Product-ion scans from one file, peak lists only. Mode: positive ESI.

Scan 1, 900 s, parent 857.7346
88.917|15
179.967|18
310.832|19
799.547|25
857.747|100

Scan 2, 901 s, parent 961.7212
128.134|6
142.948|100
449.660|6
841.768|35
862.591|6
878.213|7

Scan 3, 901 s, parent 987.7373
137.155|8
142.948|100
272.219|9
507.433|9
867.771|40

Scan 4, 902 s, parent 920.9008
85.101|5
102.128|100
619.555|9
620.568|6
621.569|6

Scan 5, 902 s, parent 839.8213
59.049|77
59.967|53
61.931|57
71.086|97
85.101|82
159.159|63
251.248|65
410.352|65
467.053|79
565.544|81
566.547|100
800.691|85

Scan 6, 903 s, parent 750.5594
88.112|100

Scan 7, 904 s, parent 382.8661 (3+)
142.948|7
164.930|66
244.897|7
262.907|16
266.878|41
284.889|100
346.845|3
364.855|5

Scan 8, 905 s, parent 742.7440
55.023|5
88.104|7
121.929|8
192.800|7
241.033|7
343.376|9
359.202|8
408.812|8
426.829|11
467.017|8
510.766|45
528.777|100
546.790|58
708.222|7

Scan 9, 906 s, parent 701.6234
57.958|17
59.049|36
143.016|30
313.117|25
327.332|21
378.869|23
628.369|23
701.615|100

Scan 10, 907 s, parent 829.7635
215.268|7
243.022|7
494.996|7
829.759|100

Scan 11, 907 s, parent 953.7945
88.960|58
143.872|63
207.858|61
211.072|61
803.474|86
953.786|100

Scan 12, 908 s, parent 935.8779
69.946|16
82.914|15
97.101|22
123.118|15
480.310|17
546.679|17
551.494|60
579.524|73
606.551|66
607.554|68
608.559|34
633.571|67
634.579|58
635.586|100
636.588|81
661.605|59
662.610|33
663.615|24

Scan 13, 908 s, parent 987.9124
156.009|83
174.040|81
386.187|67
397.318|74
688.621|100

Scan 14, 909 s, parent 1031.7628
83.875|6
88.112|37
124.951|6
142.948|100
247.247|7
410.337|7
788.393|7
911.793|34

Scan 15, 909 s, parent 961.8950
214.754|24
307.685|24
540.349|31
576.506|32
661.606|100
662.604|56
689.635|32
786.508|32

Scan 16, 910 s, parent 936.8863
74.097|100
164.966|16
655.563|23
667.648|18
907.654|17

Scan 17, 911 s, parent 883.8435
74.908|19
86.997|20
313.821|19
330.034|21
553.505|24
580.536|47
581.543|100
582.545|48
609.569|90
610.574|37

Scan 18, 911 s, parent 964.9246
74.904|5
87.000|6
93.021|5
102.128|100
626.513|7

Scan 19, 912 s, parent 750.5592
59.049|3
88.112|100

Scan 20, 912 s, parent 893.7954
278.159|6
734.454|7
858.161|7
893.798|100

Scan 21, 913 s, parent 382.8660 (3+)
142.948|7
164.930|64
244.896|6
262.907|16
266.879|42
284.889|100
346.847|3
364.855|5

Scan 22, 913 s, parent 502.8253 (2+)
88.112|15
164.930|23
266.879|19
284.889|54
306.870|11
368.827|23
386.837|100
404.848|69

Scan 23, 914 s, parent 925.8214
354.061|8
371.425|8
393.974|9
546.911|9
925.823|100

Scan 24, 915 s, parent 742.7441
59.049|5
142.042|7
278.310|6
426.833|7
510.765|49
528.779|100
546.791|59

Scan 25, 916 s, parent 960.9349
85.943|3
88.112|100
91.095|3
306.844|4
476.916|4
841.100|5

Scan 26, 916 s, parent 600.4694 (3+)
133.086|27
177.112|18
221.138|5
284.890|7
371.224|3
386.838|32
404.848|100
415.255|49
471.895|3
600.470|10
677.084|4
701.931|4
1174.245|4
1626.683|4

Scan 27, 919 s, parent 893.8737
62.165|63
65.733|54
87.190|64
87.732|64
121.538|67
158.258|85
179.005|69
202.281|85
234.613|70
332.372|69
608.046|100

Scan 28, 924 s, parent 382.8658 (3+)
142.948|11
164.930|67
244.896|7
262.907|18
266.878|44
284.889|100
346.846|4
364.854|6

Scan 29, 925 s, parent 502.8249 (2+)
88.112|15
164.930|29
266.878|18
284.889|57
306.872|13
368.826|24
386.837|100
404.848|77

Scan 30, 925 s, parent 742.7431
53.980|6
230.174|6
322.748|6
368.704|7
369.004|7
426.827|12
448.811|12
510.768|55
528.778|100
531.270|9
546.792|61
664.564|7

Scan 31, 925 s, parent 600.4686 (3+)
133.086|26
177.112|18
284.889|5
386.837|33
404.848|100
415.254|56
502.828|4
600.471|13
1497.727|4

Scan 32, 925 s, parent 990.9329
72.092|47
74.097|100
327.365|59
418.011|63
419.456|76
724.284|73
866.695|78

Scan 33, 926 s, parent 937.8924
138.137|69
335.951|74
558.653|92
611.758|100

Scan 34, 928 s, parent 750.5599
88.112|100

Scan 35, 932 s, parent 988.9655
80.059|4
88.112|100
110.973|5
309.690|5
550.300|6
631.101|7

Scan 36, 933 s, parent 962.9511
81.189|6
88.112|100
91.367|8
92.648|3
113.770|4
135.204|4

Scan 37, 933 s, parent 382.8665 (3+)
142.948|7
164.930|68
244.896|7
262.907|20
266.878|45
284.889|100
346.846|4
364.854|5

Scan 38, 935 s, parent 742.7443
118.880|5
160.813|6
191.200|6
426.829|9
492.760|7
510.771|45
528.777|100
546.788|64

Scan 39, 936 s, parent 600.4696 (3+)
133.086|26
177.112|15
221.139|3
284.888|4
386.838|31
404.848|100
415.254|43
547.251|3
600.469|6
1056.155|3

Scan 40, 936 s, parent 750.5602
88.112|100

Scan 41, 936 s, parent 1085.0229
88.112|100
91.367|9
103.190|3
366.265|4

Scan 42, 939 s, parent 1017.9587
86.025|42
122.886|44
238.268|45
400.393|50
459.367|50
653.375|52
657.298|58
679.024|46
717.661|100

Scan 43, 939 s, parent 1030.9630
293.055|100
588.745|82
595.886|87
601.390|91
724.348|81
749.441|88

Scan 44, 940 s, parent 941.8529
82.012|4
146.033|5
277.204|5
344.394|4
499.571|5
941.853|100

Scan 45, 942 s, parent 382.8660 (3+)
142.948|10
164.930|67
244.896|7
262.907|18
266.878|44
284.889|100
346.845|4
364.855|5

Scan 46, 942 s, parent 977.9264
81.070|90
98.052|73
147.976|80
472.494|99
704.661|100

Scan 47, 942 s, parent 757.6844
57.021|12
115.074|15
119.862|14
174.813|19
183.785|17
389.339|26
495.861|19
732.937|21
757.679|100

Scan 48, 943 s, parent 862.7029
66.042|62
76.065|62
85.885|65
152.983|60
175.981|67
308.249|67
381.687|80
568.770|100

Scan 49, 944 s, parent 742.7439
87.943|7
121.978|6
140.067|6
287.851|6
408.822|8
426.831|12
448.810|8
510.768|37
521.068|8
528.780|100
545.557|8
546.791|78

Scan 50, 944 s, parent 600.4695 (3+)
133.086|26
177.112|13
284.889|9
386.837|25
404.848|100
415.255|40
600.471|8

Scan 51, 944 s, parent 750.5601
88.112|100
637.396|3

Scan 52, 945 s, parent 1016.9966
88.112|100
108.143|4
348.133|3
660.916|4
913.528|4

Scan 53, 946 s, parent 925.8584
89.981|3
136.838|3
278.116|3
640.859|3
925.857|100

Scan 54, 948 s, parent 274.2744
274.274|100

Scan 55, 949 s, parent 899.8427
73.096|4
106.030|5
150.961|5
366.052|5
735.804|6
899.838|100

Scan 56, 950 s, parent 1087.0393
88.112|100
394.044|5
902.281|4

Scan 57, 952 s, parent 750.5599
88.112|100

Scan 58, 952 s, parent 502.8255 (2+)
88.112|18
164.930|23
266.878|22
284.889|51
306.871|11
368.826|25
386.837|100
404.848|79

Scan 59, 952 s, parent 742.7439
74.096|5
233.163|6
260.966|6
263.264|6
408.816|7
426.828|11
448.813|8
506.789|7
510.767|50
528.778|100
546.788|61
660.971|6

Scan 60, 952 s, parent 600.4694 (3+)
133.086|25
177.112|18
284.889|4
382.867|4
386.839|26
404.848|100
415.254|48
502.823|6
600.472|17
1179.731|4

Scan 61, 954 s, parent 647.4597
122.852|3
125.841|3
206.949|3
287.028|3
297.201|3
387.391|3
429.718|4
441.293|6
632.346|3
647.458|100

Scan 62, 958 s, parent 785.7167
277.860|16
384.771|12
417.370|18
581.908|13
785.717|100

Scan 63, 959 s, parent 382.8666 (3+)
142.948|8
164.930|61
244.897|6
262.907|20
266.878|44
284.889|100
346.844|4
364.854|6

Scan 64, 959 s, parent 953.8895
72.509|3
96.666|3
100.216|2
236.577|3
254.038|3
654.744|4
953.888|100

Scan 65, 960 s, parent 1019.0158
88.112|100
100.108|8
218.217|8
278.063|8
351.952|7
372.365|8
405.833|7
457.100|7
714.815|8
767.826|8

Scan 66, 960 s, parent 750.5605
88.112|100

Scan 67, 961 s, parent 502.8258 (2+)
88.112|17
164.930|23
266.879|18
284.889|60
306.871|13
368.827|23
386.838|100
404.848|73

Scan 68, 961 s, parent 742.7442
185.987|7
368.408|6
448.810|7
510.770|46
528.779|100
546.789|76

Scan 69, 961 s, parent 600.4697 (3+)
133.086|27
164.931|3
177.112|15
221.139|4
284.889|10
386.836|33
404.848|100
415.253|45
600.472|10
1330.637|3
1505.877|4
1696.003|4

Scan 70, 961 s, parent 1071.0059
95.086|11
110.895|11
250.876|13
474.859|14
523.879|15
531.855|14
593.690|13
603.533|21
659.598|19
687.625|17
743.686|16
771.721|100
773.352|13
957.291|14

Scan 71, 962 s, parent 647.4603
55.262|2
60.559|3
70.527|3
81.507|3
91.374|14
108.374|3
197.849|3
441.290|12
647.459|100

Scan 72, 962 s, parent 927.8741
72.015|4
85.954|4
195.203|4
197.866|5
208.910|5
265.741|5
927.873|100

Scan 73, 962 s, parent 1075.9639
75.103|4
83.905|4
128.924|5
259.747|4
271.991|4
479.165|5
618.168|5
1075.957|100

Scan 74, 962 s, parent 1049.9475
75.880|3
88.003|4
307.885|4
504.680|4
788.267|4
918.328|5
1049.951|100

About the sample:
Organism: Homo sapiens
Mass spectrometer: Thermo Q Exactive Orbitrap
Study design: Lipidomics of prostate cancer 22Rv1 cells comparing control with two CRISPR knockouts of THEM6, a gene linked to treatment resistance and lipid homeostasis. Each cell line was extracted in three biological replicates with three technical injections each.
Material: prostate cancer cells
Genotype: wild type control
Extract: butanol-methanol 1:1
Strain: 22Rv1
Run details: condition: 22rv1_CTL
Title: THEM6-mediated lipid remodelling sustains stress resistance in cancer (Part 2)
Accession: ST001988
